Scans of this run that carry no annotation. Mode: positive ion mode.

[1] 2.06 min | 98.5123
87.0038,100; 96.0090,98

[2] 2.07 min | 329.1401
80.0492,35; 81.0313,23; 84.0456,22; 114.0381,26; 114.0566,27; 143.0777,24; 145.0964,24; 160.0426,100; 161.0924,51; 162.0958,22; 163.1074,41; 201.0611,28; 233.0891,21; 295.1476,32

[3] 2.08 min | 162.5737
75.0256,62; 76.0235,29; 87.0285,36; 98.0582,30; 99.0437,49; 106.0680,96; 114.0031,27; 114.0641,100; 115.0198,44; 121.0125,43; 132.0791,60; 137.0678,53; 154.0599,55; 160.0441,47

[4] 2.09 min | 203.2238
97.0263,5; 112.1116,29; 113.1165,15; 114.9719,6; 129.1403,36; 143.0798,6; 160.9593,5; 161.0948,4; 176.0612,5; 183.9707,3; 187.9875,5; 198.0066,6; 203.2247,100

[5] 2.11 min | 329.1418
106.0649,36; 108.0459,41; 114.0388,49; 114.0541,67; 125.0743,46; 126.0555,28; 143.0812,43; 146.0612,19; 160.0435,100; 161.0902,60; 163.1069,52; 215.0873,17; 247.0901,17; 250.1530,17

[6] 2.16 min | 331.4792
98.0625,26; 106.0676,29; 108.0425,26; 114.0359,25; 114.0550,100; 116.0735,31; 133.0499,22; 143.0812,26; 144.0644,28; 160.0430,91; 161.0933,75; 162.0395,32; 163.1088,98; 164.1082,36

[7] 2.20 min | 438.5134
80.0500,16; 133.0533,15; 143.0796,24; 144.0675,30; 150.0603,27; 160.0437,100; 161.0914,49; 163.1086,67; 259.0698,21; 293.1322,15; 315.0726,13; 321.1088,15; 333.0935,26; 333.1529,13

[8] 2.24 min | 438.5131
106.0641,11; 114.0362,12; 114.0538,14; 126.0558,21; 136.0755,10; 144.0683,9; 150.0596,12; 160.0427,100; 161.0913,26; 163.1057,31; 185.0697,9; 201.0671,17; 209.1009,9; 293.1313,9

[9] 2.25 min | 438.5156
98.0604,16; 106.0659,21; 114.0381,30; 114.0536,22; 125.0708,16; 143.0833,16; 160.0431,100; 161.0917,54; 163.1063,25; 201.0684,17; 333.0962,24; 336.6550,21; 350.1330,18; 351.1342,15

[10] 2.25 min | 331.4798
80.0490,21; 96.0449,22; 97.0281,28; 106.0649,20; 108.0459,19; 114.0364,44; 114.0548,40; 126.0555,29; 144.0654,20; 145.0736,17; 160.0437,76; 161.0920,100; 163.1083,51; 305.1180,28

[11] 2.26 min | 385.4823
96.0452,18; 97.0273,18; 106.0656,27; 114.0535,40; 126.0550,32; 143.0814,38; 145.0678,20; 160.0418,100; 161.0923,48; 163.1092,80; 200.1059,20; 201.0647,16; 295.1605,20; 352.1494,16

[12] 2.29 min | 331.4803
84.0464,17; 98.0590,28; 102.0512,16; 106.0652,24; 114.0390,37; 114.0546,47; 125.0726,41; 126.0534,16; 143.0821,19; 144.0656,21; 160.0432,97; 161.0931,71; 163.1086,100; 191.0951,16

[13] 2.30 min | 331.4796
84.0436,38; 87.0275,48; 98.0596,50; 106.0647,59; 114.0361,60; 125.0686,35; 126.0561,38; 143.0824,35; 160.0422,100; 161.0923,54; 162.0868,38; 163.1071,67; 173.0714,46; 187.1082,35

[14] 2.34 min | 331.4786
97.0278,13; 106.0656,21; 108.0440,12; 114.0550,46; 125.0721,22; 126.0549,12; 133.0329,17; 146.0604,18; 160.0421,100; 161.0925,35; 163.1071,41; 206.0842,11; 293.1360,11; 314.0860,11

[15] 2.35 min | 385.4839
85.0272,23; 106.0651,26; 114.0374,23; 114.0547,34; 118.0650,22; 125.0681,30; 144.0640,24; 146.0604,22; 160.0445,100; 161.0949,70; 163.1066,50; 175.0903,22; 333.0953,29; 353.1848,26

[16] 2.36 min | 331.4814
96.0471,20; 98.0584,36; 106.0669,20; 114.0355,42; 114.0556,48; 125.0713,36; 126.0566,16; 144.0628,25; 160.0435,100; 161.0911,63; 163.1067,80; 201.0658,25; 257.1177,25; 259.0746,17

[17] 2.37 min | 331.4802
97.0278,9; 108.0444,7; 114.0374,10; 114.0551,20; 126.0556,11; 133.0486,8; 143.0813,10; 144.0658,13; 160.0427,100; 161.0416,9; 161.0923,25; 162.0371,8; 163.1074,28; 191.0901,8

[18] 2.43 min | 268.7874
81.0326,14; 89.0438,14; 92.0559,13; 114.0547,20; 132.0681,15; 133.0321,21; 146.0639,13; 151.0468,13; 160.0424,100; 161.0923,50; 163.1087,66; 164.0481,14; 209.0950,13; 220.1288,16

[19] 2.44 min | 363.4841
84.0443,12; 98.0581,11; 106.0655,18; 114.0362,12; 114.0545,30; 125.0712,14; 126.0534,19; 143.0827,14; 145.0980,12; 160.0436,100; 161.0947,34; 163.1085,31; 259.0773,17; 295.1480,13

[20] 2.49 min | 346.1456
96.0440,21; 114.0388,44; 125.0702,40; 133.0493,25; 147.0554,15; 160.0434,100; 161.0923,45; 162.0385,21; 163.1100,65; 180.0838,13; 201.0647,34; 259.0722,13; 332.1589,14; 333.0933,19

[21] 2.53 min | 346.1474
80.0480,14; 106.0678,22; 114.0366,31; 125.0708,27; 126.0551,22; 147.0724,32; 160.0435,100; 161.0926,61; 163.1101,56; 201.0643,17; 203.0880,14; 213.0682,17; 321.1266,15; 333.0882,22

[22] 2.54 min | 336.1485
98.0595,30; 102.0578,21; 106.0650,28; 114.0381,36; 114.0537,48; 133.0504,27; 143.0836,37; 160.0434,100; 161.0917,24; 163.1078,62; 175.0855,24; 205.1048,22; 205.1207,25; 333.0889,31

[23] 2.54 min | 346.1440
84.0435,15; 98.0620,32; 106.0658,17; 114.0360,14; 114.0541,40; 126.0557,17; 143.0814,15; 149.0776,15; 160.0432,100; 161.0506,18; 161.0916,31; 163.1073,40; 199.0708,15; 299.1015,14

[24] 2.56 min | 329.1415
80.0495,15; 106.0645,18; 114.0375,17; 114.0550,38; 115.0400,12; 125.0712,20; 133.0474,11; 143.0815,19; 144.0662,12; 160.0429,100; 161.0478,13; 161.0935,49; 162.1017,11; 163.1077,47

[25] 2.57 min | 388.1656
84.0422,10; 114.0372,18; 125.0725,21; 126.0535,20; 142.0347,14; 160.0427,100; 161.0936,30; 163.1072,11; 183.0823,11; 201.0728,19; 210.1814,11; 323.1607,11; 334.0985,10; 361.1489,11

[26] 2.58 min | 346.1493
106.0652,32; 114.0551,75; 115.0217,22; 116.0734,24; 126.0570,40; 127.0401,25; 153.0693,24; 160.0439,100; 161.0929,75; 163.1091,56; 173.0736,40; 191.0827,26; 333.0922,35; 333.1567,33

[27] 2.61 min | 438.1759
98.0582,8; 114.0373,18; 114.0556,16; 125.0710,16; 143.0816,16; 160.0432,100; 161.0925,54; 162.0758,13; 163.1102,31; 201.0649,9; 259.0724,10; 293.1394,12; 333.0935,26; 351.1683,11

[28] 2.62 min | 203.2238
100.0401,7; 108.0515,8; 114.0604,13; 126.0521,8; 129.1385,15; 138.0648,9; 153.0183,11; 158.0148,7; 159.9685,10; 161.0913,12; 171.9715,10; 178.9987,8; 194.0338,7; 203.2225,100

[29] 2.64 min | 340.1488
80.0485,17; 87.0242,16; 98.0605,31; 106.0633,49; 114.0542,51; 125.0709,25; 133.0497,28; 143.0801,19; 160.0422,100; 161.0959,52; 162.0992,17; 163.1099,58; 205.1185,47; 333.0874,25

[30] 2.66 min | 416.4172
80.0502,14; 106.0648,16; 114.0380,20; 114.0545,25; 125.0727,22; 160.0439,100; 161.0926,39; 162.0392,14; 163.1076,34; 173.0724,25; 201.0670,21; 295.1491,16; 333.0858,19; 353.1875,24

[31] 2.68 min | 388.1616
80.0491,20; 114.0391,14; 125.0713,37; 126.0539,17; 133.0486,13; 143.0726,15; 144.0656,16; 160.0434,100; 161.0926,53; 163.1086,34; 216.0772,18; 304.1085,12; 333.0665,15; 351.1572,12

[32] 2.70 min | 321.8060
80.0487,13; 98.0598,14; 105.0330,11; 114.0544,52; 125.0707,33; 133.0527,12; 143.0809,27; 144.0614,11; 160.0429,90; 161.0913,58; 162.0774,9; 163.1086,100; 164.1069,9; 295.1488,17

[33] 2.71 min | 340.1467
80.0514,17; 96.0438,20; 106.0661,19; 108.0455,27; 114.0397,24; 115.0387,19; 125.0699,43; 160.0425,100; 161.0952,52; 163.1087,49; 205.1242,19; 217.1191,19; 224.0924,18; 333.0931,24

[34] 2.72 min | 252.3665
84.0462,26; 87.0470,26; 97.0285,36; 114.0392,43; 114.0548,50; 125.0697,54; 143.0814,37; 147.0724,26; 160.0423,100; 161.0925,65; 162.1008,38; 163.1081,75; 205.1185,58; 238.0857,50

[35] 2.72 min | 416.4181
98.0614,18; 114.0368,11; 114.0545,20; 126.0577,12; 143.0807,21; 160.0426,100; 161.0447,13; 161.0915,47; 162.0370,11; 163.1100,12; 173.0683,13; 201.0660,13; 259.0752,12; 333.0862,12

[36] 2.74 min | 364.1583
80.0494,19; 98.0579,10; 106.0650,23; 114.0549,28; 126.0535,10; 133.0497,10; 160.0434,100; 161.0893,21; 162.0437,9; 163.1072,40; 198.0805,11; 247.0990,10; 293.1361,16; 333.0874,18

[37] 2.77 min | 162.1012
74.9509,18; 84.0460,48; 96.0433,34; 107.0503,21; 110.0622,38; 114.0558,39; 115.0712,59; 140.0658,59; 140.9818,46; 146.0871,43; 162.0989,100

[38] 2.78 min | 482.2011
114.0383,20; 114.0537,35; 125.0704,34; 150.0603,23; 160.0424,100; 161.0925,92; 163.1076,30; 175.0855,25; 201.0725,24; 293.1437,23; 333.0948,29; 350.1326,19; 351.1638,28; 482.2036,19

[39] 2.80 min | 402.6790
106.0638,14; 108.0440,11; 114.0326,16; 125.0710,13; 133.0526,21; 144.0661,12; 160.0435,100; 161.0933,47; 163.1106,17; 201.0662,16; 295.1430,16; 333.0915,18; 336.6527,18; 361.1816,12

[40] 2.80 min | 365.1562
97.0269,15; 98.0572,11; 102.0551,14; 106.0659,15; 114.0550,53; 125.0700,33; 160.0420,100; 161.0932,40; 162.0333,10; 162.0931,14; 163.1081,48; 191.0849,13; 307.1497,11; 333.0892,40

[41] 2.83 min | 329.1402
80.0495,17; 96.0437,14; 105.0342,12; 106.0643,10; 114.0368,10; 114.0550,23; 125.0711,20; 143.0805,11; 144.0663,14; 160.0433,100; 161.0915,28; 163.1090,55; 191.0807,11; 295.1461,13

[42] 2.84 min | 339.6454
98.0597,12; 106.0665,12; 114.0413,10; 114.0548,23; 125.0700,23; 126.0574,19; 133.0509,13; 143.0824,13; 160.0421,100; 161.0914,29; 163.1104,18; 201.0667,14; 205.1187,23; 333.0905,14

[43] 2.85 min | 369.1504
80.0493,14; 84.0437,9; 106.0637,18; 114.0365,13; 114.0586,18; 125.0706,9; 126.0552,18; 133.0478,8; 143.0851,10; 160.0437,100; 161.0909,27; 163.1084,36; 267.1015,9; 333.0897,19

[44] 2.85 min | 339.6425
106.0640,37; 114.0382,33; 114.0559,61; 125.0708,25; 133.0511,25; 141.0599,18; 144.0653,24; 160.0413,100; 161.0934,60; 163.1088,41; 173.0724,21; 187.1089,42; 217.1174,22; 333.0901,26

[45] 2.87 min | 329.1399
80.0494,14; 98.0592,19; 105.0307,15; 106.0643,25; 114.0360,23; 114.0538,22; 125.0720,30; 126.0548,22; 143.0824,44; 144.0671,18; 160.0431,100; 161.0934,43; 163.1082,56; 201.0676,26

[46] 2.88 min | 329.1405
80.0494,8; 98.0592,13; 106.0659,16; 114.0403,12; 114.0544,27; 125.0700,17; 126.0543,10; 133.0489,9; 143.0823,13; 160.0432,100; 161.0912,37; 163.1069,40; 191.0811,7; 201.0656,8

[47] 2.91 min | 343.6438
80.0467,13; 85.0275,16; 106.0651,19; 108.0448,34; 125.0720,31; 126.0521,28; 144.0631,16; 150.0566,15; 160.0439,100; 161.0907,53; 163.1073,26; 221.1129,13; 333.0895,23; 333.1509,13

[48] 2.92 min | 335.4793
80.0492,16; 98.0598,10; 106.0663,9; 108.0435,16; 114.0370,13; 114.0546,27; 125.0720,13; 143.0797,12; 144.0653,11; 160.0426,100; 161.0925,26; 163.1089,18; 205.1182,15; 259.0767,9

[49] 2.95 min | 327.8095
87.0261,13; 98.0598,12; 106.0660,25; 108.0431,13; 114.0364,30; 114.0533,19; 125.0735,12; 126.0575,11; 143.0827,17; 160.0433,100; 161.0471,9; 161.0925,35; 163.1073,54; 201.0660,17

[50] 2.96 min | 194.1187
85.9367,13; 99.9873,6; 135.0434,30; 164.9854,9; 166.1080,9; 169.9302,11; 175.0777,9; 177.1061,13; 194.1197,100

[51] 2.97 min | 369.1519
96.0433,13; 106.0659,21; 108.0468,14; 114.0542,24; 125.0240,10; 125.0709,15; 133.0493,13; 143.0848,19; 160.0430,100; 161.0923,46; 163.1095,31; 189.0756,9; 201.0672,12; 288.1368,9

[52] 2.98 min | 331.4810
80.0490,12; 96.0433,10; 106.0640,18; 114.0377,32; 114.0535,22; 125.0716,15; 126.0525,16; 143.0815,14; 160.0436,100; 161.0477,10; 161.0937,23; 163.1072,43; 201.0653,12; 277.1418,10

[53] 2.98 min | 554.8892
80.0498,17; 106.0652,14; 114.0575,33; 150.0587,27; 160.0434,100; 161.0938,55; 163.0887,17; 163.1142,18; 171.0768,15; 173.1279,15; 201.0696,16; 333.0900,16; 351.1729,14; 497.1689,14

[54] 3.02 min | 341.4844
80.0483,15; 106.0676,20; 114.0384,13; 114.0561,23; 125.0701,13; 126.0550,12; 144.0654,9; 160.0424,100; 161.0920,31; 162.0388,9; 163.1102,9; 187.1089,11; 205.1188,11; 333.0887,18

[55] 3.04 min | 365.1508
80.0493,22; 106.0673,23; 114.0391,23; 114.0548,30; 125.0713,32; 143.0795,22; 144.0648,15; 160.0435,100; 161.0925,53; 163.1099,44; 187.1098,14; 201.0663,16; 259.0741,19; 333.0893,18

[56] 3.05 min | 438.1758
106.0658,9; 114.0383,10; 114.0565,11; 125.0709,16; 126.0546,12; 143.0820,9; 160.0432,100; 161.0491,10; 161.0925,32; 163.1093,23; 173.0735,10; 201.0680,9; 333.0941,14; 352.1521,9

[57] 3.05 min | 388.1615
98.0624,11; 106.0661,10; 110.0682,9; 114.0579,14; 125.0695,10; 126.0560,14; 133.0524,11; 160.0430,100; 161.0931,50; 163.1085,23; 201.0686,12; 241.1237,11; 333.0868,15; 361.1538,18

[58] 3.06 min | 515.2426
84.0434,28; 86.0958,81; 106.0669,29; 114.0593,21; 136.0865,25; 158.0898,23; 160.0438,56; 161.0919,28; 173.0737,27; 173.1291,100; 181.1100,28; 201.1256,24; 209.1043,32; 515.2386,50

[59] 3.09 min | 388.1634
80.0473,15; 106.0652,30; 114.0545,38; 125.0708,44; 126.0543,23; 143.0591,13; 143.0819,20; 160.0430,100; 161.0929,66; 163.1092,52; 201.0648,17; 259.0703,13; 333.0849,15; 341.1187,14

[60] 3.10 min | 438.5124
106.0649,9; 114.0383,9; 114.0560,18; 125.0707,14; 126.0548,10; 143.0819,11; 144.0678,8; 160.0432,100; 161.0444,8; 161.0924,43; 163.1086,24; 333.0909,12; 350.1357,7; 351.1691,10

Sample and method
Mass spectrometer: maXis
Run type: blank
Data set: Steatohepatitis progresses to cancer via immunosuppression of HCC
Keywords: HCC, NAFLD, NASH
Accession: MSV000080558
